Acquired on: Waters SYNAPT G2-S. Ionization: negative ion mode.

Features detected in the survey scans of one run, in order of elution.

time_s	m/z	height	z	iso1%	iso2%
578	277.144	7.6e2	-	-	-
578	415.085	4.4e2	-	-	-
578	425.256	4.3e2	-	-	-
578	573.328	2.6e2	-	-	-
578	101.933	1.8e2	-	-	-
579	308.098	3.2e2	-	-	-
579	375.092	2.5e2	-	-	-
579	431.194	2.2e2	-	-	-
579	641.191	2.0e2	-	-	-
579	232.922	1.5e2	-	-	-
579	294.832	1.2e2	-	-	-
580	384.933	4.8e2	-	-	-
580	192.911	3.5e2	-	-	-
580	238.079	3.0e2	-	-	-
580	328.161	2.5e2	-	-	-
581	529.302	4.8e2	-	-	-
581	490.280	3.2e2	-	-	-
581	196.907	2.2e2	-	-	-
582	264.858	3.4e2	-	-	-
582	314.614	2.9e2	-	-	-
582	747.562	2.6e2	-	-	-
582	150.002	2.5e2	-	-	-
582	447.142	2.3e2	-	-	-
582	469.282	2.2e2	-	-	-
582	614.818	1.9e2	-	-	-
582	319.195	1.4e2	-	-	-
584	478.209	5.8e2	-	-	-
584	457.311	2.2e2	-	-	-
584	391.176	1.6e2	-	-	-
585	351.220	6.3e2	-	-	-
585	546.195	3.8e2	-	-	-
585	562.249	3.4e2	-	-	-
585	245.066	2.1e2	-	-	-
586	183.012	4.4e2	-	-	-
586	547.274	2.6e2	-	-	-
586	456.087	2.3e2	-	-	-
586	343.872	1.7e2	-	-	-
587	451.085	7.9e2	1	36	-
587	411.093	4.3e2	-	-	-
587	405.066	2.8e2	-	-	-
587	242.944	2.2e2	-	-	-
587	515.130	2.1e2	-	-	-
588	322.211	3.4e2	-	-	-
588	239.084	3.3e2	-	-	-
588	412.095	2.7e2	-	-	-
588	687.537	1.7e2	-	-	-
588	682.807	1.3e2	-	-	-
589	586.229	3.3e2	-	-	-
589	520.909	2.1e2	-	-	-
589	305.198	2.0e2	-	-	-
590	395.245	5.2e2	-	-	-
590	100.926	5.1e2	-	-	-
590	196.904	4.9e2	-	-	-
590	184.916	3.8e2	-	-	-
590	482.296	3.8e2	-	-	-
590	465.301	2.7e2	-	-	-
591	283.109	5.3e2	-	-	-
591	395.151	4.9e2	-	-	-
591	313.177	4.8e2	-	-	-
591	196.869	1.4e2	-	-	-
592	269.212	7.1e2	-	-	-
592	499.187	6.8e2	-	-	-
592	464.282	5.9e2	-	-	-
592	330.585	4.4e2	-	-	-
592	369.126	2.5e2	-	-	-
592	313.234	1.7e2	-	-	-
593	567.174	4.1e2	-	-	-
593	281.247	2.4e2	-	-	-
593	396.247	1.9e2	-	-	-
593	174.887	1.6e2	-	-	-
593	208.074	1.6e2	-	-	-
595	362.170	3.7e2	-	-	-
595	200.853	3.5e2	-	-	-
595	454.263	2.6e2	-	-	-
595	173.082	2.5e2	-	-	-
595	429.153	2.1e2	-	-	-
596	455.186	5.4e2	-	-	-
596	585.234	4.9e2	-	-	-
596	322.214	4.4e2	-	-	-
596	323.169	4.1e2	-	-	-
596	463.335	4.1e2	-	-	-
596	196.026	3.5e2	-	-	-
596	258.848	2.3e2	-	-	-
596	222.841	2.1e2	-	-	-
596	101.934	1.6e2	-	-	-
597	482.292	4.6e2	-	-	-
597	291.162	4.2e2	-	-	-
597	288.112	2.7e2	-	-	-
598	393.104	5.1e2	-	-	-
598	258.588	3.3e2	-	-	-
598	96.960	2.8e2	-	-	-
598	497.140	2.1e2	-	-	-
599	395.246	5.3e2	-	-	-
599	557.196	3.9e2	-	-	-
599	150.916	2.7e2	-	-	-
599	456.085	2.5e2	-	-	-
599	258.844	2.3e2	-	-	-
600	557.203	3.5e2	-	-	-
600	457.183	3.0e2	-	-	-
601	521.149	8.0e2	1	44	-
601	351.136	3.8e2	-	-	-
601	491.213	3.2e2	-	-	-
601	412.244	2.8e2	-	-	-
601	437.219	2.6e2	-	-	-
601	435.203	2.6e2	-	-	-
601	748.564	2.1e2	-	-	-
601	277.150	2.0e2	-	-	-
602	290.119	4.0e2	-	-	-
602	479.183	3.3e2	-	-	-
602	144.923	2.6e2	-	-	-
602	374.904	2.0e2	-	-	-
602	473.280	1.9e2	-	-	-
602	687.542	1.9e2	-	-	-
602	267.197	1.3e2	-	-	-
603	361.199	8.1e2	-	-	-
603	177.903	5.5e2	-	-	-
603	593.160	3.3e2	-	-	-
604	271.229	5.2e2	-	-	-
604	439.271	3.9e2	-	-	-
604	246.075	2.1e2	-	-	-
606	295.185	7.7e2	-	-	-
606	455.267	4.3e2	-	-	-
606	483.297	3.3e2	-	-	-
606	499.291	3.0e2	-	-	-
607	200.857	4.0e2	-	-	-
607	378.157	3.2e2	-	-	-
607	391.251	1.6e2	-	-	-
607	543.316	1.4e2	-	-	-
608	465.103	3.5e2	-	-	-
608	238.076	3.3e2	-	-	-
608	747.564	3.0e2	-	-	-
608	313.173	2.9e2	-	-	-
609	371.243	5.3e2	-	-	-
609	373.165	5.0e2	-	-	-
609	208.072	4.0e2	-	-	-
609	300.811	3.7e2	-	-	-
609	343.247	2.9e2	-	-	-
609	173.081	1.7e2	-	-	-
610	315.255	3.5e2	-	-	-
610	456.089	3.0e2	-	-	-
610	480.275	2.3e2	-	-	-
610	328.161	2.1e2	-	-	-
610	178.903	2.1e2	-	-	-
611	294.830	2.1e2	-	-	-
611	349.201	2.0e2	-	-	-
612	213.015	4.3e2	-	-	-
612	277.164	3.0e2	-	-	-
613	600.221	3.4e2	-	-	-
613	258.587	3.1e2	-	-	-
613	136.892	2.6e2	-	-	-
613	520.907	2.2e2	-	-	-
613	377.237	1.8e2	-	-	-
613	339.182	1.6e2	-	-	-
614	150.916	2.8e2	-	-	-
614	490.212	2.5e2	-	-	-
614	196.869	2.1e2	-	-	-
614	454.262	1.9e2	-	-	-
614	434.332	1.8e2	-	-	-
614	477.123	1.8e2	-	-	-
615	277.149	3.5e2	-	-	-
617	266.153	7.3e2	-	-	-
617	255.880	1.9e2	-	-	-
617	335.187	1.7e2	-	-	-
617	350.210	1.6e2	-	-	-
617	615.261	1.4e2	-	-	-
617	687.540	1.3e2	-	-	-
618	425.107	5.1e2	-	-	-
618	328.185	3.3e2	-	-	-
618	620.424	2.8e2	-	-	-
618	173.082	2.5e2	-	-	-
618	433.136	1.8e2	-	-	-
619	465.101	5.3e2	1	49	-
619	478.845	5.0e2	-	-	-
619	619.418	4.2e2	-	-	-
619	457.314	1.3e2	-	-	-
620	405.192	4.7e2	-	-	-
620	464.284	2.7e2	-	-	-
620	177.895	2.7e2	-	-	-
620	383.143	2.6e2	-	-	-
620	161.935	2.1e2	-	-	-
620	395.173	2.1e2	-	-	-
621	97.932	3.6e2	-	-	-
621	305.177	2.8e2	-	-	-
621	295.187	2.8e2	-	-	-
621	275.889	2.2e2	-	-	-
621	138.910	1.4e2	-	-	-
623	349.204	7.8e2	-	-	-
623	159.939	2.3e2	-	-	-
624	425.111	4.0e2	-	-	-
624	480.292	3.7e2	-	-	-
624	308.099	2.6e2	-	-	-
625	436.786	1.7e2	-	-	-
626	351.224	6.6e2	-	-	-
626	368.797	2.9e2	-	-	-
626	538.292	2.3e2	-	-	-
628	663.464	5.5e2	-	-	-
628	551.222	1.7e2	-	-	-
629	662.460	7.6e2	-	-	-
629	375.180	6.2e2	-	-	-
629	501.309	3.6e2	-	-	-
629	282.126	3.6e2	-	-	-
630	199.170	4.0e2	-	-	-
630	708.451	3.3e2	-	-	-
630	332.846	2.3e2	-	-	-
630	327.197	2.3e2	-	-	-
630	238.930	1.4e2	-	-	-
631	383.228	3.8e2	-	-	-
631	410.857	3.6e2	-	-	-
631	616.454	3.4e2	1	54	-
631	281.626	3.3e2	-	-	-
631	377.273	2.0e2	-	-	-
631	335.226	1.7e2	-	-	-
632	249.149	6.3e2	-	-	-
632	929.702	5.3e2	1	58	-
632	174.956	3.0e2	-	-	-
632	283.228	2.5e2	-	-	-
632	457.309	2.3e2	-	-	-
632	514.312	1.8e2	-	-	-
632	130.966	1.6e2	-	-	-
633	283.112	3.5e2	-	-	-
633	97.932	2.2e2	-	-	-
633	859.687	1.5e2	-	-	-
634	546.833	3.3e2	-	-	-
635	557.335	4.1e2	-	-	-
635	264.159	2.5e2	-	-	-
635	410.297	1.6e2	-	-	-
636	513.308	7.5e2	-	-	-
636	449.216	2.9e2	-	-	-
636	208.073	2.0e2	-	-	-
636	481.297	1.9e2	-	-	-
637	271.227	7.6e2	-	-	-
637	426.261	7.2e2	-	-	-
637	327.185	5.1e2	-	-	-
637	383.223	3.0e2	-	-	-
637	289.617	2.6e2	-	-	-
637	547.281	2.3e2	-	-	-
637	403.122	1.6e2	-	-	-
639	161.936	1.8e2	-	-	-
640	361.161	3.0e2	-	-	-
640	143.923	2.4e2	-	-	-
641	351.250	2.4e2	-	-	-
641	460.196	2.2e2	-	-	-
642	334.842	1.3e2	-	-	-
643	273.883	3.0e2	-	-	-
643	391.250	2.8e2	-	-	-
643	441.251	2.4e2	-	-	-
643	181.002	2.3e2	-	-	-
643	437.220	2.0e2	-	-	-
643	242.175	1.9e2	-	-	-
644	353.217	3.9e2	-	-	-
644	491.135	1.7e2	-	-	-
645	371.186	4.6e2	-	-	-
645	419.207	4.0e2	-	-	-
645	843.655	3.0e2	-	-	-
645	439.123	3.0e2	-	-	-
645	551.218	2.0e2	-	-	-
646	135.895	2.0e2	-	-	-
646	208.073	1.9e2	-	-	-
646	436.783	1.6e2	-	-	-
647	305.197	7.4e2	1	28	-
647	157.012	2.2e2	-	-	-
647	281.173	2.0e2	-	-	-
647	747.566	1.8e2	-	-	-
648	281.622	5.8e2	-	-	-
648	312.171	3.8e2	-	-	-
648	411.383	3.6e2	-	-	-
648	443.116	2.4e2	-	-	-
650	305.204	3.8e2	-	-	-
650	462.215	2.0e2	-	-	-
651	309.144	5.8e2	-	-	-
651	361.161	3.9e2	-	-	-
651	227.201	3.3e2	-	-	-
651	383.188	2.8e2	-	-	-
651	173.082	2.5e2	-	-	-
651	400.829	2.3e2	-	-	-
651	146.966	1.9e2	-	-	-
652	382.232	3.0e2	-	-	-
653	479.116	3.8e2	-	-	-
653	295.158	3.7e2	-	-	-
653	805.527	2.6e2	-	-	-
653	275.201	2.4e2	-	-	-
654	309.190	6.2e2	-	-	-
654	439.376	3.6e2	-	-	-
654	440.382	2.2e2	-	-	-
654	207.069	1.6e2	-	-	-
655	283.111	4.4e2	-	-	-
655	363.218	3.6e2	-	-	-
655	343.155	2.5e2	-	-	-
655	457.314	2.0e2	-	-	-
655	213.186	1.8e2	-	-	-
656	407.186	6.8e2	1	27	-
656	283.109	4.1e2	-	-	-
656	351.128	3.4e2	-	-	-
656	353.226	2.3e2	-	-	-
656	238.932	2.1e2	-	-	-
656	383.280	1.9e2	-	-	-
656	494.336	1.5e2	-	-	-
657	319.189	4.8e2	-	-	-
657	291.161	2.2e2	-	-	-
658	334.841	2.1e2	-	-	-
658	417.203	1.7e2	-	-	-
659	440.274	3.4e2	-	-	-
659	536.806	1.4e2	-	-	-
659	174.886	1.3e2	-	-	-
662	196.903	7.3e2	-	-	-
662	541.268	5.0e2	1	45	-
662	341.204	4.5e2	-	-	-
662	178.903	3.4e2	-	-	-
662	919.702	3.4e2	-	-	-
662	397.158	2.8e2	-	-	-
662	96.960	1.8e2	-	-	-
662	328.161	1.8e2	-	-	-
662	352.863	1.4e2	-	-	-
663	301.218	4.8e2	-	-	-
663	551.221	3.8e2	-	-	-
663	333.136	2.8e2	-	-	-
663	267.152	2.3e2	-	-	-
664	552.223	3.0e2	-	-	-
665	341.196	7.7e2	-	-	-
665	274.881	6.1e2	-	-	-
665	543.313	4.8e2	-	-	-
665	769.582	4.4e2	-	-	-
665	613.199	3.1e2	-	-	-
665	484.302	2.1e2	-	-	-
666	493.334	6.5e2	1	39	-
666	432.193	5.2e2	-	-	-
666	351.253	4.7e2	-	-	-
666	469.263	4.2e2	-	-	-
666	692.534	3.5e2	-	-	-
666	457.308	3.1e2	-	-	-
666	548.281	2.2e2	-	-	-
666	129.975	2.2e2	-	-	-
666	200.854	2.1e2	-	-	-
666	646.532	2.0e2	-	-	-
666	255.198	2.0e2	-	-	-
666	132.900	1.9e2	-	-	-
666	436.785	1.2e2	-	-	-
667	335.176	6.6e2	-	-	-
667	413.190	6.5e2	-	-	-
667	481.177	5.2e2	-	-	-
667	773.611	5.0e2	1	52	-
667	549.164	4.4e2	-	-	-
667	417.132	3.8e2	-	-	-
667	239.837	1.7e2	-	-	-
668	323.188	6.4e2	-	-	-
668	192.911	4.6e2	-	-	-
668	478.846	2.3e2	-	-	-
668	176.930	1.5e2	-	-	-
669	547.277	4.9e2	-	-	-
669	786.565	3.9e2	-	-	-
669	410.297	3.7e2	-	-	-
669	573.204	2.9e2	-	-	-
669	449.291	1.7e2	-	-	-
670	361.161	3.0e2	-	-	-
670	433.190	2.6e2	-	-	-
670	162.932	1.8e2	-	-	-
672	491.320	3.6e2	-	-	-
672	389.196	3.0e2	-	-	-
672	776.535	2.3e2	-	-	-
672	195.063	2.2e2	-	-	-
672	311.259	2.1e2	-	-	-
672	371.244	1.8e2	-	-	-
673	338.759	4.8e2	-	-	-
673	527.324	4.4e2	-	-	-
673	411.221	3.9e2	-	-	-
673	665.384	3.2e2	-	-	-
673	144.924	2.7e2	-	-	-
673	363.220	2.7e2	-	-	-
673	258.844	2.3e2	-	-	-
673	426.258	2.0e2	-	-	-
673	327.289	2.0e2	-	-	-
673	284.874	1.9e2	-	-	-
674	395.309	7.7e2	1	42	-
674	740.565	6.5e2	1	56	-
674	483.297	5.6e2	-	-	-
674	332.843	5.5e2	-	-	-
674	295.175	4.0e2	-	-	-
674	433.096	3.3e2	-	-	-
674	423.226	3.2e2	-	-	-
674	411.238	2.8e2	-	-	-
674	298.247	2.5e2	-	-	-
674	171.103	2.2e2	-	-	-
674	239.066	2.1e2	-	-	-
674	368.796	2.0e2	-	-	-
674	167.974	1.5e2	-	-	-
675	251.132	7.4e2	-	-	-
675	232.924	4.2e2	-	-	-
675	919.699	4.1e2	-	-	-
675	333.133	3.6e2	-	-	-
675	437.191	3.6e2	-	-	-
675	383.188	3.5e2	-	-	-
675	361.168	3.1e2	-	-	-
675	216.888	3.1e2	-	-	-
675	323.206	2.9e2	-	-	-
675	309.144	2.8e2	-	-	-
675	443.113	2.1e2	-	-	-
675	310.176	2.0e2	-	-	-
675	400.736	1.5e2	-	-	-
676	653.402	7.2e2	-	-	-
676	277.146	4.9e2	-	-	-
